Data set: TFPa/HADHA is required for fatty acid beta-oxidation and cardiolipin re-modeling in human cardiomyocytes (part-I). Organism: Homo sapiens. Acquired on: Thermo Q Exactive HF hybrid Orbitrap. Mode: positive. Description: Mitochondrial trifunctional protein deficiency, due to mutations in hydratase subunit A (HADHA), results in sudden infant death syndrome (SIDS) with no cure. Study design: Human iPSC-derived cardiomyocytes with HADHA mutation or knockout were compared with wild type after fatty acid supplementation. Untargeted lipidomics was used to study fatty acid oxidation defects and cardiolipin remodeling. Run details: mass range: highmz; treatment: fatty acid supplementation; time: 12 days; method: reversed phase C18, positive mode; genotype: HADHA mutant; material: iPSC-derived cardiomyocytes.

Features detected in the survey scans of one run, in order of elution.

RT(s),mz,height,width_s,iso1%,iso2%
348,1561.130,2.6e5,5,-,-
348,1528.185,2.0e5,2,-,-
348,1422.125,1.6e5,3,85,-
348,1967.397,1.0e5,10,-,-
348,1680.209,1.0e5,3,123,-
348,1965.898,1.0e5,4,83,-
348,1562.626,1.0e5,3,-,-
348,1595.638,9.8e4,2,62,98
348,1971.915,9.6e4,5,125,-
348,1954.402,9.4e4,4,148,-
348,1950.913,9.1e4,4,127,-
348,1995.905,8.7e4,4,77,-
348,1980.399,7.7e4,6,79,103
348,1593.623,7.7e4,3,-,-
348,1997.428,7.6e4,3,98,-
348,1565.618,7.5e4,9,97,83
348,1554.624,7.4e4,3,-,-
348,1964.407,7.2e4,9,136,-
348,1987.413,6.8e4,5,85,-
348,1992.906,6.1e4,3,124,-
348,1576.607,5.5e4,2,-,-
348,1608.627,5.4e4,3,-,-
348,1604.611,4.3e4,3,-,-
348,1943.903,1.2e5,6,-,-
348,1938.906,1.0e5,4,-,-
348,1578.622,8.7e4,3,65,48
348,1664.107,8.6e4,3,104,-
348,1587.630,8.0e4,6,-,-
348,1987.917,7.8e4,7,102,-
348,1576.095,7.2e4,4,-,-
348,1575.629,6.2e4,3,-,-
348,1998.907,6.0e4,3,-,-
348,1605.638,5.5e4,2,-,-
348,1612.617,4.7e4,3,-,-
348,1559.609,4.3e4,3,-,-
349,1610.630,5.9e4,2,-,-
349,1609.106,4.1e4,5,-,-
349,1615.609,4.0e4,4,90,-
349,1600.099,1.2e5,3,122,65
349,1629.132,4.1e4,3,-,-
350,1598.160,2.4e5,3,-,-
350,1441.019,2.3e5,3,96,38
350,1577.091,1.2e5,4,-,-
350,1320.115,1.1e5,4,63,37
350,1330.101,9.6e4,3,98,-
350,1602.204,9.5e4,6,-,-
350,1352.080,9.4e4,2,92,-
350,1953.904,7.3e4,5,-,-
350,1947.887,6.8e4,3,-,-
350,1582.105,6.3e4,2,110,-
350,1588.631,5.4e4,3,-,-
350,1666.118,5.4e4,3,-,-
350,1594.617,5.0e4,5,-,-
350,1660.144,4.6e4,4,-,-
350,1464.002,3.7e4,2,-,-
350,1346.131,9.2e4,3,91,-
350,1371.961,7.7e4,2,-,-
350,1370.130,5.5e4,2,106,-
350,1334.094,4.9e4,2,-,-
350,1387.125,4.5e4,2,-,-
350,1325.901,1.7e5,3,94,46
351,1417.013,9.3e4,5,78,-
351,1202.980,9.1e4,2,-,-
351,1658.109,7.2e4,3,-,-
351,1347.880,6.4e4,2,102,-
351,1971.402,5.2e4,4,-,-
351,1636.141,3.8e5,3,98,-
351,1378.062,3.4e5,3,75,30
351,1364.988,3.3e5,3,81,39
351,1470.093,3.2e5,3,85,-
351,1448.145,3.0e5,3,101,41
351,1610.107,2.3e5,2,110,-
351,1412.142,2.0e5,5,100,49
351,1660.258,1.4e5,4,113,49
351,1584.116,1.4e5,3,97,-
351,1254.070,1.3e5,3,-,-
351,1476.160,1.3e5,3,-,-
351,1276.052,1.3e5,2,-,-
351,1612.250,8.1e4,5,-,-
351,1437.102,7.5e4,5,-,-
351,1965.386,7.5e4,3,132,-
351,1468.077,7.1e4,3,114,-
351,1532.592,4.9e4,4,-,-
351,1579.635,4.6e4,3,-,-
352,1446.089,2.8e5,3,87,-
352,1576.159,2.2e5,3,-,-
352,1926.891,1.0e5,6,-,-
352,1881.863,7.3e4,3,158,-
352,1523.593,6.8e4,4,-,-
352,1848.851,6.6e4,3,-,-
352,1629.163,6.3e4,3,-,-
352,1386.969,6.0e4,2,-,-
352,1555.600,5.3e4,3,-,-
352,1654.170,2.9e5,3,125,63
352,1540.610,8.4e4,5,62,-
352,1519.604,8.2e4,3,-,-
352,1882.368,6.6e4,5,176,-
352,1450.049,5.9e4,5,-,-
352,1870.356,5.7e4,2,178,-
352,1557.612,5.3e4,5,-,-
352,1836.846,4.9e4,2,-,-
353,1606.179,4.6e5,4,91,-
353,1494.089,4.6e5,3,96,-
353,1630.173,3.0e5,3,78,-
353,1554.198,1.9e5,3,-,-
353,1928.899,1.2e5,4,95,-
353,1883.876,1.2e5,5,114,-
353,1919.393,1.2e5,3,-,-
353,1871.883,1.0e5,6,102,-
353,1850.357,9.7e4,4,-,-
353,1501.073,9.4e4,4,-,-
353,1894.373,8.9e4,4,116,-
353,1861.359,8.7e4,2,174,-
353,1510.585,8.7e4,3,82,-
353,1939.890,8.5e4,4,-,-
353,1288.827,8.3e4,5,-,-
353,1851.862,8.2e4,3,115,93
353,1860.859,7.9e4,3,-,-
353,1605.164,7.8e4,4,-,-
353,1954.399,7.1e4,5,148,-
353,1889.865,6.3e4,4,-,-
353,1484.123,4.8e5,6,58,-
353,1265.843,4.3e5,5,86,44
353,1583.183,4.0e5,4,-,-
353,1611.234,3.9e5,8,-,-
353,1492.094,2.3e5,4,-,-
353,1658.211,1.5e5,4,114,-
353,1415.004,1.4e5,6,98,-
353,1640.182,1.3e5,7,-,-
353,1931.405,1.3e5,4,-,-
353,1560.121,1.3e5,3,-,-
353,1898.382,1.3e5,4,108,-
353,1968.395,1.2e5,7,-,-
353,1434.099,1.2e5,4,97,83
353,1941.403,9.7e4,6,-,-
353,1522.587,9.0e4,3,-,-
353,1452.072,8.4e4,3,-,-
353,1460.116,7.9e4,6,-,-
353,1852.365,7.6e4,3,125,-
353,1957.911,6.8e4,4,-,-
354,1702.271,5.0e5,4,103,61
354,1623.280,3.4e5,4,79,-
354,1625.223,2.2e5,4,-,-
354,1571.249,1.8e5,3,76,-
354,1908.885,1.7e5,4,-,-
354,1911.391,1.4e5,3,-,-
354,1924.388,1.4e5,3,-,-
354,1841.362,1.3e5,3,115,-
354,1943.400,1.1e5,5,-,-
354,1898.870,1.1e5,5,123,-
354,1579.193,1.1e5,3,-,-
354,1864.365,8.1e4,4,106,-
354,1355.876,2.7e5,4,67,-
354,1903.883,1.9e5,5,-,-
354,1377.856,1.8e5,4,70,-
354,1901.391,1.6e5,6,-,-
354,1642.211,1.6e5,7,102,-
354,1881.389,1.4e5,4,-,-
354,1911.885,1.3e5,2,-,-
354,1885.876,1.3e5,5,77,-
354,1490.596,1.1e5,3,-,-
354,1865.871,1.1e5,3,214,-
354,1890.381,1.1e5,7,164,-
354,1501.589,1.1e5,3,-,-
354,1329.864,9.7e4,2,-,-
355,1487.188,2.0e5,5,119,59
355,1885.396,1.4e5,4,87,106
355,1877.871,1.3e5,4,133,-
355,1915.879,1.3e5,7,-,-
355,1516.603,1.2e5,3,-,-
355,1530.626,9.2e4,2,-,-
355,1526.598,8.4e4,2,137,-
355,1567.620,7.9e4,5,-,-
355,1351.843,4.5e4,4,-,-
355,1646.170,1.1e5,4,100,-
355,1239.829,9.1e4,5,98,-
356,1486.116,4.4e5,7,47,-
356,1552.104,3.0e5,2,-,-
356,1904.890,2.2e5,3,94,-
356,1901.891,1.8e5,5,-,-
356,1903.388,1.7e5,2,117,-
356,1910.400,1.7e5,7,-,-
356,1920.897,1.6e5,6,138,-
356,1914.398,1.5e5,3,139,-
356,1940.917,9.0e4,3,-,-
356,1531.615,2.3e5,3,68,79
356,1916.397,1.5e5,7,136,-
356,1544.624,1.5e5,3,105,-
356,1895.886,1.4e5,6,128,-
356,1947.920,1.3e5,3,-,-
356,1520.618,9.6e4,4,-,-
357,1502.086,4.6e5,6,93,-
357,1554.111,3.9e5,3,-,-
357,1500.131,3.2e5,8,35,-
357,1907.896,2.7e5,4,83,62
357,1525.633,2.6e5,4,-,-
357,1901.922,2.5e5,2,-,-
357,1922.405,2.2e5,5,104,-
357,1459.114,2.1e5,8,-,-
357,1536.640,2.0e5,3,80,96
357,1912.386,1.9e5,5,139,-
357,1925.418,1.8e5,4,135,-
357,1915.913,1.8e5,5,86,-
357,1549.644,1.8e5,4,-,-
357,1893.392,1.7e5,5,-,-
357,1433.108,1.6e5,6,-,-
357,1902.421,1.5e5,2,-,-
357,1884.889,1.5e5,7,-,-
357,1528.604,1.4e5,4,81,-
357,1933.909,1.3e5,2,165,-
357,1888.908,1.3e5,2,-,-
357,1562.644,1.2e5,2,-,-
357,1899.907,1.1e5,2,162,-
357,1963.920,1.1e5,12,-,-
357,1576.655,9.3e4,3,-,-
357,1630.253,8.6e4,2,-,-
357,1543.611,8.3e4,3,-,-
357,1572.648,6.5e4,4,-,-
357,1571.130,3.8e5,7,-,-
357,1524.417,2.6e5,2,89,-
357,1947.433,2.2e5,4,72,-
357,1938.423,1.9e5,4,87,-
357,1919.430,1.9e5,3,-,-
357,1936.428,1.6e5,3,-,-
357,1941.441,1.6e5,4,-,-
357,1489.125,1.5e5,4,-,-
357,1524.629,1.5e5,3,-,-
357,1620.156,1.5e5,3,-,-
357,1929.937,1.5e5,4,-,-
357,1950.419,1.5e5,4,-,-
357,1558.637,1.4e5,4,-,-
357,1932.423,1.2e5,3,-,-
357,1495.147,1.2e5,4,124,-
357,1508.619,4.4e4,3,-,-
358,1943.953,2.0e5,5,-,-
358,1938.923,1.7e5,3,80,-
358,1973.442,1.3e5,2,-,-
358,1966.443,1.2e5,3,-,-
358,1541.653,1.1e5,4,-,-
358,1527.641,7.4e4,4,-,-
358,1534.111,2.4e5,3,77,-
358,1543.674,2.0e5,3,62,-
358,1944.454,1.8e5,4,89,-
358,1563.664,1.7e5,5,-,-
358,1948.946,1.6e5,3,-,-
358,1931.453,1.6e5,3,104,-
358,1565.665,1.6e5,4,98,-
358,1933.948,1.2e5,4,183,-
359,1523.182,3.1e5,5,-,-
359,1604.149,2.6e5,3,-,-
359,1576.682,2.5e5,4,84,83
359,1949.473,2.2e5,3,-,-
359,1554.667,2.2e5,3,99,90
359,1965.472,2.2e5,4,-,-
359,1959.962,2.2e5,5,-,-
359,1550.646,2.2e5,5,74,69
359,1559.671,2.1e5,3,85,94
359,1960.469,2.0e5,5,115,-
359,1488.116,2.0e5,4,-,-
359,1571.657,1.9e5,4,-,-
359,1941.933,1.8e5,4,-,-
359,1584.657,1.8e5,5,-,-
359,1969.454,1.7e5,2,100,-
359,1957.975,1.7e5,3,-,-
359,1952.972,1.7e5,4,-,-
359,1935.448,1.6e5,2,135,-
359,1956.459,1.5e5,6,105,-
359,1648.207,1.1e5,5,-,-
359,1655.271,1.1e5,2,-,-
359,1550.438,2.6e5,4,94,43
359,1572.682,2.5e5,3,-,-
359,1974.967,2.4e5,6,-,-
359,1596.242,2.2e5,3,-,-
359,1970.970,1.9e5,5,114,-
359,1954.965,1.8e5,4,113,-
359,1594.674,1.8e5,7,96,-
359,1952.444,1.6e5,4,101,-
360,1966.980,2.6e5,5,81,-
360,1977.481,2.2e5,6,-,-
360,1202.915,1.7e5,3,113,-
360,1938.970,1.4e5,3,-,-
360,1636.145,1.3e5,4,91,-
360,1463.097,6.1e4,5,-,-
360,1549.195,4.5e5,3,-,-
360,1610.741,4.3e5,2,-,-
360,1589.690,3.6e5,4,87,90
360,1616.174,3.4e5,4,-,-
360,1522.187,3.3e5,5,-,-
360,1215.929,3.1e5,4,158,-
360,1992.018,3.1e5,2,181,-
360,1979.489,3.0e5,5,-,-
360,1575.701,3.0e5,3,-,-
360,1985.505,2.8e5,3,102,-
360,1966.478,2.7e5,4,88,-
360,1960.978,2.7e5,2,-,-
360,1962.970,2.6e5,4,98,77
360,1988.983,2.5e5,3,-,-
360,1982.499,2.3e5,3,-,-
360,1988.500,2.3e5,3,-,-
360,1978.460,2.1e5,6,-,-
360,1251.828,2.0e5,4,100,-
360,1596.710,2.0e5,2,104,-
360,1944.946,1.9e5,6,-,-
360,1632.673,1.6e5,2,-,-
360,1950.485,1.6e5,2,-,-
360,1651.160,1.4e5,3,-,-
360,1277.844,1.4e5,3,58,-
360,1649.213,1.4e5,3,-,-
360,1220.879,1.3e5,3,100,-
360,1243.879,8.6e4,3,-,-
361,1575.981,4.9e5,3,102,-
361,1630.180,4.9e5,4,77,-
361,1678.277,4.1e5,7,112,53
361,1568.678,3.3e5,4,228,-
361,1975.993,3.1e5,3,-,-
361,1974.484,2.8e5,4,106,-
361,1986.004,2.6e5,4,-,-
361,1980.984,2.6e5,5,125,-
361,1627.695,2.4e5,3,106,75
361,1612.722,2.3e5,4,-,-
361,1609.741,2.2e5,2,-,-
361,1640.695,2.0e5,3,69,-
361,1201.387,1.8e5,2,80,-
361,1576.917,1.7e5,3,-,-
361,1624.682,1.5e5,5,-,-
361,1573.669,1.5e5,3,-,-
361,1950.979,1.5e5,3,123,-
361,1534.211,1.5e5,6,124,-
361,1233.384,1.4e5,3,135,-
361,1666.193,1.2e5,8,-,-
361,1464.113,1.1e5,2,-,-
361,1660.147,1.0e5,3,-,-
361,1637.702,1.0e5,2,-,-
361,1625.207,4.7e5,4,-,-
361,1613.696,3.6e5,4,173,-
361,1615.706,2.6e5,4,79,-
361,1654.179,1.8e5,2,76,106
361,1238.860,1.0e5,3,-,-
362,1208.385,1.8e5,5,109,-
362,1989.478,4.0e5,4,-,-
362,1577.537,2.6e5,3,-,-
362,1968.467,1.8e5,5,82,-
362,1998.988,1.6e5,5,-,-
362,1662.167,1.6e5,3,62,68
362,1576.611,1.4e5,5,114,-
362,1222.394,1.0e5,3,-,-
362,1583.667,1.0e5,4,-,-
362,1531.161,9.2e4,3,-,-
362,1219.376,9.0e4,3,164,-
363,1606.680,4.8e5,4,124,72
363,1989.998,3.3e5,3,105,-
363,1595.687,2.7e5,4,92,-
363,1976.474,2.6e5,5,-,-
363,1617.675,2.2e5,4,-,-
363,1618.658,2.1e5,5,-,-
363,1973.457,1.2e5,4,-,-
363,1631.674,9.6e4,6,-,-
363,1638.145,4.9e5,5,93,-
363,1993.472,4.9e5,3,124,-
363,1997.958,4.4e5,2,-,-
363,1992.973,4.2e5,3,142,89
363,1619.680,3.5e5,3,180,-
363,1982.984,3.3e5,6,74,77
363,1980.458,3.2e5,3,54,88
363,1996.451,3.2e5,3,149,-
363,1621.663,2.8e5,3,140,-
363,1353.858,2.5e5,3,59,16
363,1597.662,2.1e5,4,75,73
363,1583.952,1.9e5,2,115,-
363,1585.440,1.9e5,3,-,-
363,1283.855,1.8e5,3,97,-
363,1628.652,1.8e5,2,286,-
363,1546.126,1.8e5,4,124,-
363,1975.937,1.6e5,4,-,-
363,1634.661,1.2e5,6,45,-
363,1639.647,1.1e5,3,-,-
364,1591.143,3.6e5,3,-,-
364,1999.437,2.7e5,4,-,-
364,1985.938,2.7e5,3,-,-
364,1987.944,2.2e5,4,141,-
364,1375.843,1.8e5,4,60,-
364,1223.865,1.5e5,3,77,-
364,1212.374,1.1e5,3,97,-
364,1954.930,5.0e4,6,-,-
365,1990.957,2.6e5,2,-,-
365,1622.652,1.9e5,5,168,-
365,1614.643,2.7e5,3,117,-
365,1978.432,1.3e5,2,-,-
365,1213.854,1.0e5,3,42,-
365,1593.641,9.3e4,3,123,-
365,1969.438,9.0e4,4,-,-
365,1586.654,8.0e4,3,-,-
365,1601.641,2.1e5,4,79,-
365,1976.431,1.3e5,3,-,-
365,1647.638,6.8e4,2,-,-
365,1227.844,4.4e4,3,-,-
366,1580.154,3.6e5,4,-,-
366,1602.146,1.8e5,2,-,-
366,1987.429,1.6e5,3,-,-
366,1625.635,1.5e5,2,123,-
